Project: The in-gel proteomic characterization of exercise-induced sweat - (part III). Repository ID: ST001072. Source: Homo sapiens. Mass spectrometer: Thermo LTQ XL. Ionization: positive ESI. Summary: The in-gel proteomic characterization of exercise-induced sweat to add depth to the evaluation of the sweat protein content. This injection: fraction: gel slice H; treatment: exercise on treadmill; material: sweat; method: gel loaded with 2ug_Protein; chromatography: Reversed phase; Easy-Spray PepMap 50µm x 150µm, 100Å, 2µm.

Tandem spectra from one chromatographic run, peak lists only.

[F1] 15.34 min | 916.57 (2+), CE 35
mz	relative abundance (%)
898.96	100
893.68	45
801.84	40
897.93	39
780.05	30
802.87	19
885.81	17
821.92	11
602.57	9
830.69	9
699.76	7
688.22	7
894.58	6
882.49	6
783.50	6
873.86	5
895.99	5
902.85	5
846.87	5
897.14	5
1588.76	5
455.04	4

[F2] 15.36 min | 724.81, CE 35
mz	relative abundance (%)
609.81	100
706.97	96
610.73	68
431.08	54
708.28	54
587.95	40
588.94	37
706.00	30
631.02	29
574.99	19
710.67	18
628.77	18
648.60	17
709.38	17
677.93	15
701.12	14
629.79	11
715.69	11
580.08	10
703.33	9
694.39	8
689.10	7

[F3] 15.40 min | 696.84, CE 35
mz	relative abundance (%)
560.90	100
679.52	16
678.28	12
582.90	7
678.90	5
602.66	4

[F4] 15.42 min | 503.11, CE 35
mz	relative abundance (%)
281.14	100
415.18	26
484.91	16
341.12	10
221.10	8
298.25	6
408.84	5
494.30	4
388.91	3
264.89	3

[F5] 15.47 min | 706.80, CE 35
mz	relative abundance (%)
690.89	100
573.00	86
595.01	84
593.95	56
615.01	37
572.25	23
697.10	15
682.22	15
613.02	15
307.14	14
644.21	13
614.09	13
672.60	11
676.10	10
671.13	9
661.71	9
611.97	9
678.02	8
443.56	8
580.60	7
632.86	7
700.08	7

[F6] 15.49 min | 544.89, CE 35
mz	relative abundance (%)
430.86	100
527.07	73
159.06	25
526.15	21
450.45	19
430.01	17
451.10	13
535.44	11
448.83	9
536.25	8
528.04	7
508.10	7
503.85	6
530.48	6
524.79	6
408.90	6
447.80	6
544.70	6
408.07	5
468.92	5
502.71	4
499.19	4

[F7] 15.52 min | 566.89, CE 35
mz	relative abundance (%)
430.92	100
548.93	24
452.96	23
472.94	18
452.08	14
547.95	9
549.73	7
470.31	6
557.31	6
429.76	3
530.19	3
550.69	3

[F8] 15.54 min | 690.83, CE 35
mz	relative abundance (%)
596.93	100
576.20	44
576.90	31
672.26	30
673.16	29
554.95	18
596.30	14
671.49	12
554.21	11
614.30	10
595.35	8
594.00	7
630.55	7
664.18	6
414.16	6
660.08	6
654.68	6
644.63	5
668.45	5
572.35	5
675.97	5
461.32	5

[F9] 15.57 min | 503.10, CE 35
mz	relative abundance (%)
281.04	100
415.08	32
484.91	15
298.61	11
340.98	10
221.16	8
388.96	4
493.64	4
484.26	4
409.05	3

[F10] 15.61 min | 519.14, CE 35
mz	relative abundance (%)
500.98	100
404.84	46
281.12	45
424.77	36
503.15	28
502.11	28
518.89	22
382.84	18
500.26	14
477.34	13
509.46	13
510.31	12
482.83	11
470.95	7
425.92	7
403.60	6
427.62	5
484.59	5
421.38	4
488.98	4
333.16	4
422.65	4

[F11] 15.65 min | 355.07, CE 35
mz	relative abundance (%)
267.02	100
284.90	18
339.20	5

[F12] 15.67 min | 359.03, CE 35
mz	relative abundance (%)
341.08	100
270.02	24
269.11	19
340.46	12
327.02	12
271.07	11
268.15	10
342.04	4
343.10	4
287.08	4
358.85	4
350.42	4
264.96	4

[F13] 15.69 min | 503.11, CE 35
mz	relative abundance (%)
281.11	100
415.12	24
484.95	15
341.11	11
221.14	6
298.84	5
409.00	5
486.01	5
493.46	4
264.97	3
388.83	3

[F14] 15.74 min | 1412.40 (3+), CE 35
mz	relative abundance (%)
1370.65	100
1297.73	93
1298.74	86
1139.87	52
1372.16	44
1099.63	38
1209.95	35
1242.86	30
1275.33	29
1349.13	28
1388.36	27
1220.92	22
1394.54	15

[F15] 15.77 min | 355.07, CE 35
mz	relative abundance (%)
267.06	100
284.98	16
339.20	5

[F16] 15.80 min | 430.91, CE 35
mz	relative abundance (%)
342.08	100
343.08	68
158.88	60
341.04	41
337.10	17
412.98	17
321.00	13
318.91	10
359.09	9
360.62	8
412.02	8
295.06	8
336.49	8
359.83	7
316.90	7
320.40	5
209.09	5
357.96	4
294.37	3

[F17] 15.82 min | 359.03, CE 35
mz	relative abundance (%)
340.99	100
269.98	30
268.98	16
327.08	11
270.99	10
268.03	8
358.89	8
264.90	4
287.05	4
287.99	4
289.06	3

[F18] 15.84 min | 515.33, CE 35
mz	relative abundance (%)
498.32	100
496.96	68
257.23	51
481.53	37
175.12	36
242.14	34
480.51	24
420.77	18
400.85	17
505.74	14
274.08	12
341.35	12
421.91	10
402.25	9
385.02	8
469.67	7
382.26	6
368.30	6
158.28	6
473.35	6
463.47	6
325.19	5

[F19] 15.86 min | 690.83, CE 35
mz	relative abundance (%)
596.80	100
576.57	80
672.20	45
673.12	35
554.82	30
630.32	20
575.78	19
614.45	16
674.31	14
654.89	12
669.32	11
667.42	10
681.05	9
680.06	8
671.28	8
577.62	8
690.96	7
658.14	7
559.03	7
632.26	7
655.59	6
631.45	6

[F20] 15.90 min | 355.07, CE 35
mz	relative abundance (%)
267.03	100
284.86	17
339.17	5

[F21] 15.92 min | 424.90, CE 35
mz	relative abundance (%)
158.94	100
406.99	24
331.06	19
406.08	9
310.93	7
348.72	6
330.46	5

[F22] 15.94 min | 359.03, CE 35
mz	relative abundance (%)
341.03	100
270.01	27
269.01	13
358.77	11
340.41	7
327.02	7
271.07	7
267.93	6
264.90	5
287.99	5
350.52	4
329.03	4
342.77	3
287.02	3

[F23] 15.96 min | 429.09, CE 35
mz	relative abundance (%)
341.14	100
358.32	9
410.88	8
318.95	6
358.97	4

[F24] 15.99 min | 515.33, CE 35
mz	relative abundance (%)
498.43	100
497.13	60
257.21	54
481.37	43
242.17	41
175.12	37
480.41	33
225.23	14
274.29	13
341.43	12
421.09	11
367.33	11
400.95	9
463.36	9
505.91	7
208.21	7
368.23	7
271.25	7
402.16	6
214.21	6
421.93	6
158.11	6

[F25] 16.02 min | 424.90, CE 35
mz	relative abundance (%)
159.00	100
406.92	24
331.09	14
405.87	10
310.96	6
407.96	5
415.61	4
330.47	4

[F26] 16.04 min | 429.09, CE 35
mz	relative abundance (%)
341.07	100
410.81	9
358.71	9
318.89	5
357.84	4

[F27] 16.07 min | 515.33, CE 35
mz	relative abundance (%)
498.44	100
257.23	71
497.15	64
481.43	57
480.39	46
175.17	42
242.20	37
274.20	19
341.29	18
225.15	14
400.97	14
420.71	14
385.27	13
367.39	9
382.39	9
473.51	9
158.09	8
271.29	8
368.46	7
214.06	7
470.45	7
507.18	6

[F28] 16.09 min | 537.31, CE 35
mz	relative abundance (%)
519.40	100
477.40	41
381.34	22
476.74	6
520.59	5

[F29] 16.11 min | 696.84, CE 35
mz	relative abundance (%)
560.80	100
678.95	9
678.17	8
582.52	8
679.61	5
602.94	4
581.76	4
687.09	3
583.13	3

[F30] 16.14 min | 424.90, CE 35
mz	relative abundance (%)
158.92	100
407.02	25
330.96	22
406.01	15
311.01	5
310.12	4
348.86	3

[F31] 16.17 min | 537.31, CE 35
mz	relative abundance (%)
519.36	100
477.30	42
381.41	23
520.37	5

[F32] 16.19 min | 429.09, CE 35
mz	relative abundance (%)
341.09	100
358.64	11
410.85	8
318.94	5

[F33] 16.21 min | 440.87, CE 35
mz	relative abundance (%)
423.85	100
158.89	77
422.97	65
424.99	27
347.19	26
328.00	22
348.15	20
413.29	19
327.01	19
411.21	17
397.20	16
432.00	15
422.37	13
433.31	13
369.27	13
400.96	12
411.91	11
381.60	11
427.35	11
406.02	10
305.13	10
430.22	9

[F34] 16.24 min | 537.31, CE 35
mz	relative abundance (%)
519.37	100
477.36	44
381.27	22
520.39	4

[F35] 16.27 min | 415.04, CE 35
mz	relative abundance (%)
327.01	100
344.89	9
300.97	9
396.82	8
399.12	4

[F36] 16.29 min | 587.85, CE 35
mz	relative abundance (%)
569.98	100
570.92	80
588.14	37
492.95	36
568.98	33
473.94	32
472.93	25
493.91	18
578.83	14
561.12	10
565.43	9
579.58	9
571.96	8
452.04	8
491.37	8
524.41	7
451.08	6
542.20	6
546.84	6
552.33	5
573.53	5
492.31	5

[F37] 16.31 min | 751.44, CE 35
mz	relative abundance (%)
623.47	100
733.68	21
636.94	15
732.76	14
614.88	7
715.02	5
605.58	4
687.56	4
657.26	4
707.17	4
728.41	4
739.14	3

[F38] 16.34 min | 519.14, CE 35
mz	relative abundance (%)
477.47	100
501.11	56
281.11	42
503.04	28
500.44	21
404.97	20
502.02	19
425.00	14
382.94	13
510.10	12
404.02	10
437.96	9
509.12	8
487.59	8
422.82	7
495.37	7
484.03	7
426.01	7
475.30	6
480.74	6
499.36	6
489.48	5

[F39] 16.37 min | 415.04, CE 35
mz	relative abundance (%)
326.94	100
344.91	9
301.06	7
397.02	7
399.06	5
320.91	4

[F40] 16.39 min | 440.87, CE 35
mz	relative abundance (%)
423.95	100
422.99	75
424.83	52
158.97	49
432.27	19
347.91	18
347.07	17
421.81	15
433.15	15
395.30	13
397.20	12
328.09	11
400.93	11
405.78	11
327.37	10
365.91	9
431.36	8
440.58	8
398.18	8
345.87	7
427.37	6
396.26	6

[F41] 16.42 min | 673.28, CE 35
mz	relative abundance (%)
559.56	100
655.00	44
558.94	43
655.92	24
613.23	18
536.97	15
577.55	8
650.63	7
654.38	6
544.56	6
651.47	6
636.60	5
653.50	4
664.21	4
663.49	4
540.85	4
578.87	4
557.45	4
537.89	3
611.49	3
657.86	3
620.58	3

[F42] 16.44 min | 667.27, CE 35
mz	relative abundance (%)
553.32	100
648.88	12
648.16	7
649.69	5
534.97	3

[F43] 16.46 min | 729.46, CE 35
mz	relative abundance (%)
711.20	100
712.02	48
601.62	45
614.86	22
600.93	20
526.56	20
530.46	18
592.97	17
615.47	15
565.35	12
583.39	10
720.12	9
431.20	9
299.31	9
413.38	8
498.43	8
593.99	8
716.69	7
709.90	7
693.53	7
708.59	7
656.35	6

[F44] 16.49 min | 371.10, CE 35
mz	relative abundance (%)
355.02	100
353.02	11
283.10	4
128.96	3
282.09	3

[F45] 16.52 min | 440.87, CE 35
mz	relative abundance (%)
423.89	100
159.05	56
422.92	46
424.76	38
327.94	24
347.01	16
305.16	15
397.10	15
347.94	14
421.07	13
400.85	12
432.07	12
432.89	11
399.78	10
326.85	9
398.41	9
430.22	8
405.21	7
345.64	6
381.11	6
440.66	6
282.04	6

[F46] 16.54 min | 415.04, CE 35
mz	relative abundance (%)
327.00	100
344.63	12
396.95	9
301.02	8
320.96	4
399.08	4
398.00	3

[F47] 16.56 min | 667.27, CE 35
mz	relative abundance (%)
553.39	100
648.77	14
649.57	6
534.98	3
530.91	3

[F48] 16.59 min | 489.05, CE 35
mz	relative abundance (%)
401.04	100
471.01	15
353.00	10
395.02	8
470.23	7
375.16	6
488.92	5
479.95	5
418.42	4
477.34	3

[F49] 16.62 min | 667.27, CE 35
mz	relative abundance (%)
553.39	100
648.62	13
649.35	7

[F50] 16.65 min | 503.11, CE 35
mz	relative abundance (%)
281.03	100
415.11	27
485.03	16
298.76	10
221.11	10
341.04	10
408.95	7
484.38	7
297.92	4
327.09	4
265.13	4
466.93	4

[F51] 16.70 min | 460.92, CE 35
mz	relative abundance (%)
443.06	100
442.25	73
366.86	43
451.60	41
443.96	36
460.94	35
347.13	24
403.18	19
424.46	18
446.17	18
365.90	17
324.92	15
414.89	12
403.96	12
400.81	11
364.70	11
363.77	11
416.08	11
346.11	10
417.02	10
398.20	9
330.20	9

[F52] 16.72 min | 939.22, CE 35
mz	relative abundance (%)
921.12	100
824.51	30
802.96	28
911.37	25
916.08	24
917.37	21
909.32	20
903.33	17
904.88	17
825.30	16
901.37	15
801.44	13
807.31	12
888.91	11
892.51	11
915.00	9
845.00	9
898.68	9
852.22	8
893.20	7
696.73	7
561.20	7

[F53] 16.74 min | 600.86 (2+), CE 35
mz	relative abundance (%)
583.24	100
486.88	52
592.01	41
584.15	34
541.35	29
431.27	23
464.99	22
564.99	22
506.95	21
581.34	20
566.36	19
427.06	15
579.02	15
469.04	13
299.22	12
600.83	11
592.90	11
508.04	10
356.18	9
455.16	9
370.21	8
582.45	8

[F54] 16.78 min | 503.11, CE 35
mz	relative abundance (%)
281.15	100
415.14	25
485.05	14
341.14	10
221.16	9
298.79	6
484.39	6
485.84	5
409.06	5
494.07	4
298.12	4
389.07	4

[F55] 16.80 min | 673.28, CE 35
mz	relative abundance (%)
559.35	100
655.62	23
654.78	17
613.43	13
537.16	7
650.72	6
663.41	5
578.95	4
612.72	4
652.98	4
637.33	3
641.83	3
575.61	3
487.36	3

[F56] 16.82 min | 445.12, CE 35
mz	relative abundance (%)
429.01	100
426.91	37
341.16	21
330.98	6
435.79	4
351.00	4
317.32	3

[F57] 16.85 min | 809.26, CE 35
mz	relative abundance (%)
695.05	100
790.87	67
788.04	54
791.74	45
796.75	20
786.51	18
772.57	17
694.45	15
715.10	14
673.42	14
672.59	13
789.50	13
765.46	12
559.46	11
787.33	11
712.72	11
763.45	10
581.19	10
745.61	9
783.47	9
799.84	9
801.40	9

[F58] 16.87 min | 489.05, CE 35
mz	relative abundance (%)
401.01	100
471.10	25
352.96	11
374.88	10
479.29	9
470.47	9
394.91	6
471.98	5
480.22	4
452.93	4
418.37	3

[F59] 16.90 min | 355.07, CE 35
mz	relative abundance (%)
267.02	100
284.86	18
339.08	4

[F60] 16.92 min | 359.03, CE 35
mz	relative abundance (%)
341.03	100
270.08	24
269.24	17
327.12	10
358.67	8
271.17	8
268.23	8
342.04	5
350.66	5
287.95	5
264.90	4
285.82	4
